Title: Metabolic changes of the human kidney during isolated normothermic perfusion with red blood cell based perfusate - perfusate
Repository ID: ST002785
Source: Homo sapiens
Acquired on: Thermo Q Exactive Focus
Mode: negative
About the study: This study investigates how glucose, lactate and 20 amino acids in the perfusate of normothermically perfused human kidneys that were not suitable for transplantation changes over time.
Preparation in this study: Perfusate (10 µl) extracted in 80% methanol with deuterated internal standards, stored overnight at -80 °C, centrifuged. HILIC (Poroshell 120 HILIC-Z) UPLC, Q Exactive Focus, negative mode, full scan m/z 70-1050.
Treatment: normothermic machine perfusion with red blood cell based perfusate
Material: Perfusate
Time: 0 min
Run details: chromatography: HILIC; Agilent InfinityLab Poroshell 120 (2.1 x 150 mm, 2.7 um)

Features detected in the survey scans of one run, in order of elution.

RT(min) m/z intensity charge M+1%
12.26 212.957 1.9e5 - -
12.26 273.937 1.6e5 - -
12.26 346.855 1.5e5 - -
12.26 160.968 6.5e4 - -
12.26 95.986 4.9e4 - -
12.26 144.973 4.4e4 - -
12.27 386.034 5.8e4 - -
12.27 119.070 4.1e4 - -
12.27 446.821 3.7e4 - -
12.27 350.744 3.0e4 - -
12.27 139.975 1.5e5 - -
12.27 175.012 5.6e4 - -
12.27 236.861 5.5e4 - -
12.27 146.024 3.3e4 - -
12.28 156.893 7.8e4 - -
12.28 111.020 4.5e4 - -
12.28 137.035 3.0e4 - -
12.28 157.087 7.1e4 - -
12.28 252.892 6.1e4 - -
12.28 177.964 4.9e4 - -
12.28 181.071 4.8e4 - -
12.28 486.853 3.0e4 - -
12.29 175.007 8.5e4 - -
12.29 290.934 5.8e4 - -
12.29 290.889 2.5e5 - -
12.29 160.949 1.4e5 - -
12.29 445.079 9.6e4 - -
12.29 168.050 7.6e4 - -
12.29 156.012 5.4e4 - -
12.29 374.866 3.2e4 - -
12.29 88.012 3.0e4 - -
12.30 482.032 5.2e4 - -
12.30 131.071 3.9e4 - -
12.30 248.973 3.3e4 - -
12.30 161.071 3.2e4 - -
12.30 199.957 4.6e4 - -
12.30 98.972 3.0e4 - -
12.31 139.994 9.1e4 - -
12.31 344.818 6.6e4 - -
12.31 264.960 6.2e4 - -
12.31 207.014 5.6e4 - -
12.31 175.005 1.0e5 - -
12.31 113.024 4.6e4 - -
12.31 236.971 3.9e4 - -
12.32 116.959 9.7e4 - -
12.32 287.397 6.7e4 - -
12.33 98.967 6.0e4 - -
12.33 144.975 8.0e4 - -
12.33 450.812 6.3e4 - -
12.33 76.979 6.0e4 - -
12.33 662.731 5.8e4 - -
12.33 125.900 5.5e4 - -
12.34 289.075 1.3e5 - -
12.34 149.009 9.9e4 - -
12.34 394.871 6.6e4 - -
12.34 430.848 4.7e4 - -
12.34 586.821 2.2e5 - -
12.34 236.918 9.2e4 - -
12.34 624.776 8.6e4 - -
12.34 546.790 6.7e4 - -
12.34 190.035 6.4e4 - -
12.34 205.159 5.4e4 - -
12.34 490.869 4.3e4 - -
12.35 332.871 2.4e5 - -
12.35 205.035 1.5e5 - -
12.35 412.856 1.1e5 - -
12.35 157.050 9.9e4 - -
12.35 440.827 5.9e4 - -
12.35 173.071 4.9e4 - -
12.35 338.949 3.3e4 - -
12.35 315.041 2.3e5 - -
12.35 295.919 2.0e5 - -
12.35 296.894 1.4e5 - -
12.35 163.024 1.4e5 - -
12.35 330.882 1.3e5 - -
12.35 646.758 7.5e4 - -
12.35 189.077 7.3e4 - -
12.35 220.887 6.2e4 - -
12.35 334.850 6.1e4 - -
12.35 334.869 4.7e4 - -
12.35 290.107 3.1e4 - -
12.35 265.147 3.0e4 - -
12.36 161.045 2.2e5 - -
12.36 177.040 1.8e5 - -
12.36 117.019 1.1e5 - -
12.36 158.046 6.1e4 - -
12.36 521.979 5.7e4 - -
12.36 290.860 5.2e4 - -
12.36 234.894 2.6e5 - -
12.36 195.051 1.5e5 - -
12.36 132.030 9.1e4 - -
12.36 668.739 7.3e4 - -
12.36 157.043 7.1e4 - -
12.36 205.071 6.0e4 - -
12.37 274.916 2.0e5 - -
12.37 162.041 1.5e5 - -
12.37 252.905 1.2e5 - -
12.37 239.016 8.0e4 - -
12.37 229.119 7.9e4 - -
12.37 186.077 7.0e4 - -
12.37 191.055 6.7e4 - -
12.37 272.063 6.6e4 - -
12.37 582.001 6.0e4 - -
12.37 411.862 6.0e4 - -
12.37 156.012 5.9e4 - -
12.37 214.939 5.6e4 - -
12.37 681.967 5.4e4 - -
12.37 184.994 5.2e4 - -
12.37 697.940 3.9e4 - -
12.37 93.981 2.9e4 - -
12.38 336.970 2.1e5 - -
12.38 608.803 1.4e5 - -
12.38 162.939 6.9e4 - -
12.38 76.970 3.7e4 - -
12.38 256.905 3.4e4 - -
12.38 134.894 3.0e4 - -
12.38 659.986 5.2e4 - -
12.38 197.986 4.7e4 - -
12.38 159.102 4.5e4 - -
12.38 293.926 4.1e4 - -
12.38 280.907 3.8e4 - -
12.39 128.035 1.8e5 - -
12.39 530.816 1.3e5 - -
12.39 280.900 1.2e5 - -
12.39 466.058 1.1e5 - -
12.39 245.015 5.6e4 - -
12.39 570.848 2.1e5 - -
12.39 378.897 1.8e5 - -
12.39 240.973 1.5e5 - -
12.39 652.766 1.3e5 - -
12.39 356.889 1.2e5 - -
12.39 424.853 1.2e5 - -
12.39 630.785 1.2e5 - -
12.39 474.895 1.2e5 - -
12.39 264.953 8.0e4 - -
12.39 314.889 7.0e4 - -
12.39 134.973 6.4e4 - -
12.39 198.981 6.2e4 - -
12.39 244.905 4.3e4 - -
12.39 318.921 4.0e4 - -
12.39 338.968 3.5e4 - -
12.40 274.887 2.4e5 - -
12.40 414.874 1.1e5 - -
12.40 454.822 1.1e5 - -
12.40 165.040 1.0e5 - -
12.40 180.952 9.4e4 - -
12.40 418.973 8.2e4 - -
12.40 162.977 8.1e4 - -
12.40 496.877 7.4e4 - -
12.40 485.025 6.0e4 - -
12.40 274.960 5.0e4 - -
12.40 466.013 1.2e5 - -
12.40 204.913 1.1e5 - -
12.40 603.982 5.5e4 - -
12.40 526.079 4.6e4 - -
12.40 528.827 4.3e4 - -
12.40 402.859 3.5e4 - -
12.40 342.316 3.2e4 - -
12.41 82.003 1.3e5 - -
12.41 400.879 1.1e5 - -
12.41 434.839 6.9e4 - -
12.41 76.979 6.2e4 - -
12.41 224.096 5.9e4 - -
12.41 171.027 5.3e4 - -
12.41 552.798 5.0e4 - -
12.41 127.996 4.3e4 - -
12.41 117.055 4.1e4 - -
12.41 236.971 3.3e4 - -
12.41 322.000 1.3e5 - -
12.41 548.061 5.8e4 - -
12.41 174.908 5.4e4 - -
12.41 362.987 4.3e4 - -
12.41 605.956 3.8e4 - -
12.41 311.085 3.6e4 - -
12.42 140.970 2.2e5 - -
12.42 318.876 1.3e5 - -
12.42 140.982 9.6e4 - -
12.42 318.895 7.0e4 - -
12.42 426.961 1.9e5 - -
12.42 240.992 1.5e5 - -
12.42 374.906 1.3e5 - -
12.42 322.994 1.0e5 - -
12.42 286.916 9.0e4 - -
12.42 536.824 8.8e4 - -
12.42 143.071 6.1e4 - -
12.42 306.981 6.0e4 - -
12.42 618.827 5.7e4 - -
12.42 177.982 4.7e4 - -
12.42 368.919 4.6e4 - -
12.42 85.029 4.5e4 - -
12.42 516.842 3.5e4 - -
12.43 302.947 1.6e5 - -
12.43 562.905 1.3e5 - -
12.43 512.853 1.1e5 - -
12.43 396.888 9.6e4 - -
12.43 168.980 6.9e4 - -
12.43 578.879 5.3e4 - -
12.43 265.148 4.8e4 - -
12.43 288.082 3.7e4 - -
12.43 362.901 3.3e4 - -
12.43 592.829 2.1e5 - -
12.43 280.984 7.0e4 - -
12.43 307.876 5.8e4 - -
12.43 340.858 5.5e4 - -
12.43 312.879 5.3e4 - -
12.44 442.991 1.8e5 - -
12.44 596.845 1.2e5 - -
12.44 384.950 9.1e4 - -
12.44 130.087 8.5e4 - -
12.44 232.915 5.9e4 - -
12.45 480.903 2.6e5 - -
12.45 614.811 2.3e5 - -
12.45 306.902 2.0e5 - -
12.45 163.087 1.1e5 - -
12.45 420.882 1.1e5 - -
12.45 364.903 5.3e4 - -
12.45 86.974 4.0e4 - -
12.45 138.936 3.7e4 - -
12.45 244.961 3.6e4 - -
12.45 258.963 1.7e5 - -
12.45 540.924 1.4e5 - -
12.45 219.175 4.4e4 - -
12.46 80.012 1.6e5 - -
12.46 354.891 5.9e4 - -
12.46 440.898 5.2e4 - -
12.46 485.003 1.4e5 - -
12.46 76.979 7.2e4 - -
12.46 166.022 6.9e4 - -
12.46 254.370 5.1e4 - -
12.46 361.992 4.7e4 - -
12.47 636.793 2.6e5 - -
12.47 178.927 1.1e5 - -
12.47 196.864 1.1e5 - -
12.47 428.931 6.7e4 - -
12.47 452.081 6.6e4 - -
12.47 311.168 4.0e4 - -
12.47 380.876 6.0e4 - -
12.48 658.774 6.7e4 - -
12.48 165.951 6.7e4 - -
12.48 315.253 4.6e4 - -
12.48 395.888 1.2e5 - -
12.48 197.014 9.4e4 - -
12.48 137.036 8.0e4 - -
12.49 492.890 7.4e4 - -
12.49 466.953 5.7e4 - -
12.49 336.890 5.1e4 - -
12.49 154.062 1.4e5 - -
12.49 181.071 1.1e5 - -
12.49 84.009 9.5e4 - -
12.49 228.004 6.6e4 - -
12.49 567.005 5.6e4 - -
12.49 404.998 3.4e4 - -
12.50 97.026 6.5e4 - -
12.50 281.248 5.7e4 - -
12.50 90.028 4.1e4 - -
12.50 124.040 7.5e4 - -
12.50 223.109 6.8e4 - -
12.50 396.971 5.0e4 - -
12.50 279.066 4.7e4 - -
12.50 474.940 3.5e4 - -
12.51 171.139 1.3e5 - -
12.51 417.869 8.9e4 - -
12.51 302.927 8.1e4 - -
12.51 101.061 7.2e4 - -
12.51 500.874 6.0e4 - -
12.51 87.045 4.4e4 - -
12.52 141.052 1.6e5 - -
12.52 412.991 6.8e4 - -
12.52 117.055 4.3e4 - -
12.52 502.885 6.8e4 - -
12.52 452.064 5.3e4 - -
12.52 118.933 5.0e4 - -
12.53 427.857 1.3e5 - -
12.53 169.011 7.6e4 - -
12.53 590.966 6.4e4 - -
12.53 119.000 5.9e4 - -
12.53 179.056 4.4e4 - -
12.53 510.105 2.6e5 - -
12.53 151.051 1.1e5 - -
12.53 508.963 1.0e5 - -
12.53 451.888 9.4e4 - -
12.53 171.027 7.6e4 - -
12.53 177.983 7.0e4 - -
12.53 466.908 6.7e4 - -
12.53 254.371 4.0e4 - -
12.54 175.017 2.5e5 - -
12.54 156.997 2.2e5 - -
12.54 157.087 1.3e5 - -
12.54 197.011 1.1e5 - -
12.54 356.918 8.7e4 - -
12.54 223.109 8.0e4 - -
12.54 347.903 6.6e4 - -
12.54 368.910 6.5e4 - -
12.54 279.066 4.9e4 - -
12.54 292.010 4.8e4 - -
12.54 265.147 3.4e4 - -
12.54 551.031 2.6e5 - -
12.54 140.981 2.1e5 - -
12.54 614.089 1.2e5 - -
12.54 656.994 1.1e5 - -
12.54 286.907 8.7e4 - -
12.54 494.969 7.9e4 - -
12.54 168.980 7.9e4 - -
12.54 76.970 7.4e4 - -
12.54 407.948 7.1e4 - -
12.54 650.915 6.6e4 - -
12.54 237.035 6.3e4 - -
12.54 548.911 5.9e4 - -
12.54 253.217 4.4e4 - -
12.55 242.944 2.1e5 - -
12.55 124.001 1.5e5 - -
12.55 260.975 1.2e5 - -
12.55 123.025 1.1e5 - -
12.55 147.066 1.1e5 - -
12.55 389.004 7.9e4 - -
12.55 369.980 6.9e4 - -
12.55 472.066 6.7e4 - -
12.55 644.907 6.5e4 - -
12.55 337.235 5.5e4 - -
12.55 346.928 2.1e5 - -
12.55 362.948 1.6e5 - -
12.55 430.098 1.2e5 - -
12.55 282.957 1.0e5 - -
12.55 349.098 7.9e4 - -
12.55 440.897 7.2e4 - -
12.55 630.913 5.1e4 - -
12.55 418.893 4.9e4 - -
12.55 444.901 4.0e4 - -
12.56 248.996 1.7e5 - -
12.56 488.890 1.4e5 - -
12.56 633.033 8.6e4 - -
12.56 143.071 7.1e4 - -
12.56 245.015 5.7e4 - -
12.56 567.005 4.9e4 - -
12.56 511.107 4.9e4 - -
12.56 486.911 2.4e5 - -
12.56 373.010 1.5e5 - -
12.56 84.990 1.4e5 - -
12.56 173.957 9.5e4 - -
12.56 144.111 8.1e4 - -
12.56 157.005 6.9e4 - -
12.56 124.040 5.3e4 - -
12.56 576.971 4.6e4 - -
12.57 509.021 2.4e5 - -
12.57 105.019 2.0e5 - -
12.57 568.914 1.8e5 - -
12.57 159.939 1.5e5 - -
12.57 103.040 1.3e5 - -
12.57 96.976 1.3e5 - -
12.57 342.894 8.3e4 - -
12.57 279.989 4.5e4 - -
12.57 114.934 2.5e5 - -
12.57 684.855 1.9e5 - -
12.57 369.083 1.6e5 - -
12.57 118.927 1.5e5 - -
12.57 154.947 1.5e5 - -
12.57 330.989 1.0e5 - -
12.57 423.927 9.5e4 - -
12.57 718.793 8.0e4 - -
12.57 272.883 7.9e4 - -
12.57 485.026 5.7e4 - -
12.57 232.915 4.8e4 - -
12.57 315.253 4.0e4 - -
12.58 574.992 2.5e5 - -
12.58 232.979 1.6e5 - -
12.58 160.935 1.5e5 - -
12.58 532.982 1.5e5 - -
12.58 606.952 1.2e5 - -
12.58 330.999 1.1e5 - -
12.58 658.774 9.6e4 - -
12.58 553.010 9.6e4 - -
12.58 503.881 9.3e4 - -
12.58 418.870 8.6e4 - -
12.58 446.879 7.7e4 - -
12.58 591.022 5.1e4 - -
12.58 566.027 1.7e5 - -
12.58 492.890 1.0e5 - -
12.58 444.952 9.5e4 - -
12.58 710.935 9.5e4 - -
12.58 366.946 7.0e4 - -
12.58 96.977 6.8e4 - -
12.58 392.937 6.6e4 - -
12.58 188.059 6.1e4 - -
12.58 307.002 5.3e4 - -
12.58 293.175 5.2e4 - -
12.59 471.008 8.2e4 - -
12.59 336.890 6.7e4 - -
12.59 229.119 6.7e4 - -
12.59 452.080 5.9e4 - -
12.59 477.970 5.4e4 - -
12.59 436.967 4.5e4 - -
12.59 232.924 4.5e4 - -
12.59 343.820 4.4e4 - -
12.60 92.034 2.0e5 - -
12.60 143.023 1.9e5 - -
12.60 101.010 7.9e4 - -
12.60 624.834 6.9e4 - -
12.60 169.011 6.6e4 - -
12.60 356.889 5.9e4 - -
12.60 201.412 5.6e4 - -
